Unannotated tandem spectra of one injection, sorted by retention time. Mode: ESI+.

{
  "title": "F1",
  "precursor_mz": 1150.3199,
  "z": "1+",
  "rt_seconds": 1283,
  "Mz": [269.7895,325.1270,355.1742,356.1072,357.0413,358.1490,371.9769,429.1219,430.1426,431.1099,432.1331,503.1890,504.2289,505.2625,578.4910,1099.0763,1113.9115,1115.1748],
  "height": [46,48,177,104,140,111,60,102,123,181,49,112,116,164,46,100,217,999]
}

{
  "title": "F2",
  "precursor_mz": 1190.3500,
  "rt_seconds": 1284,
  "Mz": [745.3881,792.1245,912.5472,971.9024,1046.5558,1101.8884,1157.2650,1172.7238],
  "height": [83,91,229,50,217,999,204,190]
}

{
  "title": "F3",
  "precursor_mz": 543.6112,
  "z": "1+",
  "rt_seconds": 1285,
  "Mz": [115.1061,151.0646,168.0638,168.9743,170.0076,224.1114,470.4140,486.5413,487.5347],
  "height": [27,38,999,43,25,217,39,22,213]
}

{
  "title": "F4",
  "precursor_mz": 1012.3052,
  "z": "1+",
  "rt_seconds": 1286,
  "Mz": [149.0447,223.0641,225.0438,237.0797,238.0797,266.9995,267.9983,281.0516,282.0530,285.0103,286.0100,299.0607,341.0185,342.0192,355.0701,356.0708,359.0279,360.0298],
  "height": [256,195,180,988,244,345,113,535,161,421,149,271,707,278,999,552,427,184]
}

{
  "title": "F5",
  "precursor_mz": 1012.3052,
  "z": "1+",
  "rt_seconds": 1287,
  "Mz": [147.0655,149.0450,207.0328,221.0849,223.0642,225.0431,237.0797,266.9993,281.0516,285.0102,299.0620,324.9883,341.0184,344.9760,355.0703,359.0290,415.0366,429.0900],
  "height": [53,199,61,120,114,154,678,271,456,370,260,34,607,37,999,372,67,125]
}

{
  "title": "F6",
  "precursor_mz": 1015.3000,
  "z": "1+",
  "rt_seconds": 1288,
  "Mz": [281.1119,355.0631,356.0803,357.0796,371.1025,429.0419,430.0736,431.0674,432.0643,446.0925,503.0996,504.1069,505.1190,506.0980,964.7231,966.0998,979.7593,980.4341],
  "height": [81,147,106,80,47,206,239,196,115,47,135,200,214,143,92,999,59,175]
}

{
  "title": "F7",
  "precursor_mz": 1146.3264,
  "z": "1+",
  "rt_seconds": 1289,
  "Mz": [253.1503,329.2672,343.1132,355.1121,356.4348,357.2369,369.1091,429.2177,430.0420,431.0768,446.0302,447.4269,504.2305,505.1702,875.1772,1112.2120,1113.3192,1115.0187],
  "height": [56,79,114,118,220,165,75,98,125,126,349,81,76,203,80,396,999,72]
}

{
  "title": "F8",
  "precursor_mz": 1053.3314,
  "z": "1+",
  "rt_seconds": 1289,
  "Mz": [697.0065,892.1054,903.5877,969.6631,981.1884,985.5359,1008.5435,1035.7692,1036.7190],
  "height": [308,694,256,999,344,266,118,289,250]
}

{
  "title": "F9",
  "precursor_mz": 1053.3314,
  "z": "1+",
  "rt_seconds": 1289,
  "Mz": [318.2763,557.2747,617.2946,768.7287,769.5554,793.5524,797.3531,805.5115,929.8350,948.4570,965.0317,968.8473,973.8609,985.7906,994.0922,1011.9362,1035.7306,1036.7783],
  "height": [177,167,209,332,167,198,181,187,174,309,999,207,242,195,243,317,654,175]
}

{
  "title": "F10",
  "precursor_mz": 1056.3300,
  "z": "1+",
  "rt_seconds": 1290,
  "Mz": [255.2523,423.6878,498.0387,707.4545,738.9028,782.6250,794.6606,819.2355,834.0652,868.8651,877.2493,886.8035,910.4542,968.0443,998.3160,1037.7103,1038.7915,1039.8977],
  "height": [463,323,296,441,784,645,606,463,318,376,708,378,999,658,688,715,854,364]
}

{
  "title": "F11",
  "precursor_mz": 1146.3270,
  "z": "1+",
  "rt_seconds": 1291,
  "Mz": [280.9119,355.0809,356.2043,371.1639,416.1054,429.1558,429.9862,445.1411,446.0496,504.4808,577.9775,651.3815,671.1069,1038.1383,1053.6796,1095.9062,1110.7942,1112.0575],
  "height": [334,265,220,95,139,425,198,148,94,204,176,141,95,101,95,201,238,999]
}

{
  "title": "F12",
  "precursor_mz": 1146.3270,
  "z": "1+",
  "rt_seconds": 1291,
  "Mz": [267.0417,341.2209,355.1337,429.0988,496.3034,503.0572,577.0272,602.3852,709.8036,799.2434,894.9824,1061.4900,1086.7137,1090.5931,1094.8923,1109.5854,1110.5583,1111.2532],
  "height": [108,128,553,702,103,234,227,120,122,103,111,220,221,126,180,157,359,999]
}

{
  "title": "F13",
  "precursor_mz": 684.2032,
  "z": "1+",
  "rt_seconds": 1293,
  "Mz": [147.0660,149.0452,207.0327,221.0849,223.0642,225.0434,239.0956,266.9996,281.0519,285.0104,299.0621,341.0186,355.0706,359.0293,400.9853,418.9966,429.0897,475.0044],
  "height": [86,231,97,431,58,222,108,97,186,143,99,999,600,601,150,36,368,71]
}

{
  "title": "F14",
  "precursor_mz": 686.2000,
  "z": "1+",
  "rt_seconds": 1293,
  "Mz": [149.0450,221.0846,223.0800,225.0433,281.0515,285.0099,341.0183,342.0187,343.0161,355.0704,356.0711,357.0681,359.0290,360.0296,361.0268,429.0894,430.0897,431.0872],
  "height": [428,672,204,360,236,216,982,587,999,556,355,592,571,333,581,247,196,477]
}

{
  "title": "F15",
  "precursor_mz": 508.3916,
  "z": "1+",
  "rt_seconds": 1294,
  "Mz": [115.0910,151.1002,168.0661,224.1208,435.3451,452.3636],
  "height": [22,24,999,221,27,256]
}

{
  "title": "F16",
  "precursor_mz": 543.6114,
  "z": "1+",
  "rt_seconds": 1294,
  "Mz": [115.0502,151.0141,168.1215,169.0358,224.0862,469.5402,470.5081,486.5484,487.5367],
  "height": [26,30,999,24,189,23,132,40,205]
}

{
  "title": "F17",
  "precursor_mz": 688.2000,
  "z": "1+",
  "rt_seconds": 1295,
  "Mz": [149.0450,221.0846,222.0853,223.0806,341.0179,342.0186,343.0159,344.0165,345.0135,357.0682,358.0685,359.0597,360.0291,361.0267,362.0263,363.0246,431.0873,433.0847],
  "height": [353,404,214,325,352,417,999,396,349,574,253,237,220,656,262,214,314,230]
}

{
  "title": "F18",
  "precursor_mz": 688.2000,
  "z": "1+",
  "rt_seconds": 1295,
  "Mz": [340.9730,342.0330,342.9962,343.9780,345.0179,355.0529,356.0501,357.0573,358.0638,359.0365,429.0724,430.0994,431.0782,432.0862,433.0510,447.1603,449.1280,671.0328],
  "height": [47,41,133,70,75,74,68,222,100,101,145,276,999,679,898,43,32,44]
}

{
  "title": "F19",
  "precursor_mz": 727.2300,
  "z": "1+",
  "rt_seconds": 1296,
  "Mz": [280.9299,313.2129,335.2313,418.8595,426.0809,453.1817,481.3376,545.4989,586.7688,626.5273,655.2966,669.4544,671.6763,683.5419,684.9968,698.7153,710.4349,711.2203],
  "height": [179,146,187,132,71,73,118,80,106,148,95,188,125,189,171,163,999,206]
}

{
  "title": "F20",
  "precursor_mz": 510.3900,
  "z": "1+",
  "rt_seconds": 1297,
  "Mz": [168.0579,169.0612,170.0547,226.1174,510.3901],
  "height": [203,112,999,30,28]
}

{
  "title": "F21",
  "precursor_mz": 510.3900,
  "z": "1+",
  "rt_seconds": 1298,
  "Mz": [115.0479,168.0872,169.1161,170.0619,224.1172,225.1328,226.1061,437.3467,453.5056,454.3615],
  "height": [23,145,101,999,26,31,210,31,44,277]
}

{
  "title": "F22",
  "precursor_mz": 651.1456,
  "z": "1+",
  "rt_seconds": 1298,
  "Mz": [207.1605,220.9959,295.3036,355.0619,429.1494,431.1660,469.3614,479.9514,488.9643,515.6619,521.2961,549.3865,563.0757,590.8058,594.3100,608.6816,633.3340,642.9325],
  "height": [290,643,281,999,610,191,302,216,904,208,296,271,422,279,189,383,982,192]
}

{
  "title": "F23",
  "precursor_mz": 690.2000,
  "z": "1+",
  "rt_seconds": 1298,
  "Mz": [149.0451,151.0419,221.0843,222.0848,223.0811,227.0397,343.0156,344.0163,345.0141,346.0146,357.0684,358.0685,359.0660,361.0276,362.0273,363.0245,432.0893,433.0855],
  "height": [377,316,360,264,588,286,852,774,999,343,569,437,610,544,515,702,233,435]
}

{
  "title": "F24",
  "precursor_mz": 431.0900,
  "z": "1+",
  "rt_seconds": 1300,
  "Mz": [147.0658,149.0450,149.0628,150.0447,151.0419,164.0840,165.0911,225.0430,326.9849,341.0184,342.0187,343.0161,344.9935,359.0291,360.0297,361.0268,431.0855],
  "height": [94,286,36,28,115,21,43,28,76,153,152,999,24,107,87,592,73]
}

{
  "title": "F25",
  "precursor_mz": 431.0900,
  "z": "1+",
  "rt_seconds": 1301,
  "Mz": [341.0022,342.0248,342.9953,343.6813,360.8939],
  "height": [172,149,999,31,143]
}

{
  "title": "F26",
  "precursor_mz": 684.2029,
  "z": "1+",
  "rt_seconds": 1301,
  "Mz": [147.0657,149.0450,207.0325,221.0846,223.0640,225.0432,239.0954,266.9994,281.0515,285.0102,299.0621,341.0183,355.0703,359.0290,400.9850,418.9964,429.0893,475.0045],
  "height": [99,233,92,436,64,230,101,99,179,146,97,999,603,557,144,31,365,66]
}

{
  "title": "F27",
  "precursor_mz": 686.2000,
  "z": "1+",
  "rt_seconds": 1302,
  "Mz": [149.0450,221.0844,223.0794,225.0431,281.0511,285.0099,341.0176,342.0186,343.0158,355.0701,356.0705,357.0680,359.0291,360.0294,361.0264,402.9828,429.0893,431.0872],
  "height": [427,601,190,335,183,168,877,475,999,460,288,549,482,309,501,191,173,426]
}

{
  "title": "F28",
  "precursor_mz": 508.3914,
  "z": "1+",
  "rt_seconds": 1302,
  "Mz": [115.0365,151.0385,168.0327,224.0889,435.4275,452.2921],
  "height": [20,21,999,209,32,254]
}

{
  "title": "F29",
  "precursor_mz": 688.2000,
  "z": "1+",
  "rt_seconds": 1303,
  "Mz": [149.0449,221.0850,223.0810,225.0434,341.0177,342.0186,343.0160,344.0162,345.0145,357.0681,358.0686,359.0628,360.0289,361.0264,362.0276,363.0244,431.0864,433.0855],
  "height": [348,358,307,213,323,322,999,427,369,619,253,274,199,624,236,237,351,263]
}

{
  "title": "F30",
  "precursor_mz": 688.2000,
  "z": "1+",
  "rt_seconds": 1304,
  "Mz": [297.1951,341.0761,342.0245,342.9708,344.1128,345.1075,355.0225,356.1344,357.0508,358.0668,359.1367,429.1186,430.1000,431.0868,432.0930,433.0984,449.2141,671.2668],
  "height": [25,36,40,115,58,65,50,61,223,78,73,154,240,999,588,871,27,55]
}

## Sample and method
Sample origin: Homo sapiens
Acquired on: LTQ Velos ETD
Clinical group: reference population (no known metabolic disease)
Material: cerebrospinal fluid
Method: lipidomics LC-MS/MS positive mode
Study: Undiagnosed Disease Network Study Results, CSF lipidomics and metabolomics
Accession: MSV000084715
